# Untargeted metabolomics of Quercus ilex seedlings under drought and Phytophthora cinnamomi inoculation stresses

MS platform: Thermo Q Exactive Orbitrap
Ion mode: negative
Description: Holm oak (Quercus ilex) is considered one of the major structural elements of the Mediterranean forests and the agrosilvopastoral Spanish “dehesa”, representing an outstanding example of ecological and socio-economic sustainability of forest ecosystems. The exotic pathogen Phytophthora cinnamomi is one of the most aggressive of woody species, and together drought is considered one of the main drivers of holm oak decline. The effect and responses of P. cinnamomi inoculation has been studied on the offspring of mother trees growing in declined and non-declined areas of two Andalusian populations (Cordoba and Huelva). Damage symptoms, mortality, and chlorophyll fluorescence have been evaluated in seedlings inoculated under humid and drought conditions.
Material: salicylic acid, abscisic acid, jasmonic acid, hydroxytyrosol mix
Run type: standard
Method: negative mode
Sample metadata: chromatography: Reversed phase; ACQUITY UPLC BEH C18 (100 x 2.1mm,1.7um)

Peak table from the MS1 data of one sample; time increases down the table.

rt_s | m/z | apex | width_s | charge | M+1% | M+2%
777 | 240.9286 | 1.2e5 | 8 | - | - | -
778 | 113.5575 | 5.3e5 | 11 | - | - | -
778 | 510.8597 | 4.8e5 | 50 | - | - | -
778 | 266.9044 | 1.7e5 | 13 | - | - | -
778 | 71.0138 | 1.2e5 | 4 | - | - | -
779 | 526.8247 | 6.9e5 | 60 | - | - | -
779 | 508.8473 | 2.9e5 | 33 | - | - | -
779 | 944.7479 | 2.8e5 | 71 | - | - | -
779 | 718.8015 | 2.0e5 | 20 | - | - | -
779 | 534.8574 | 1.6e5 | 7 | - | - | -
779 | 1012.7354 | 1.6e5 | 10 | - | - | -
779 | 729.8202 | 1.4e5 | 11 | - | - | -
779 | 562.8312 | 1.4e5 | 9 | - | - | -
780 | 113.5562 | 5.7e5 | 8 | - | - | -
780 | 681.8242 | 2.7e5 | 53 | - | - | -
780 | 504.8644 | 2.0e5 | 34 | - | - | -
780 | 613.8113 | 1.7e5 | 11 | - | - | -
781 | 662.8003 | 4.7e5 | 62 | - | - | -
781 | 808.7729 | 3.7e5 | 74 | - | - | -
781 | 644.8224 | 2.6e5 | 5 | - | - | -
781 | 420.8904 | 2.6e5 | 42 | - | - | -
781 | 820.7572 | 2.4e5 | 47 | - | - | -
781 | 504.8436 | 2.4e5 | 20 | - | - | -
781 | 164.9444 | 1.8e5 | 70 | - | - | -
781 | 694.7889 | 1.6e5 | 7 | - | - | -
781 | 588.8473 | 1.1e6 | 90 | - | - | -
781 | 740.7858 | 6.1e5 | 31 | - | - | -
781 | 876.7602 | 3.4e5 | 73 | - | - | -
781 | 233.9476 | 2.3e5 | 35 | - | - | -
781 | 578.7963 | 1.4e5 | 14 | - | - | -
782 | 390.8499 | 1.0e6 | 20 | - | - | -
782 | 594.8127 | 6.7e5 | 53 | - | - | -
782 | 330.8988 | 3.0e5 | 22 | - | - | -
782 | 668.7656 | 1.7e5 | 19 | - | - | -
782 | 814.7411 | 1.6e5 | 10 | - | - | -
782 | 180.0594 | 1.4e5 | 20 | - | - | -
782 | 746.7526 | 1.2e5 | 13 | - | - | -
782 | 498.8647 | 1.1e5 | 6 | - | - | -
783 | 262.9115 | 4.4e5 | 76 | - | - | -
783 | 210.9499 | 3.8e5 | 61 | - | - | -
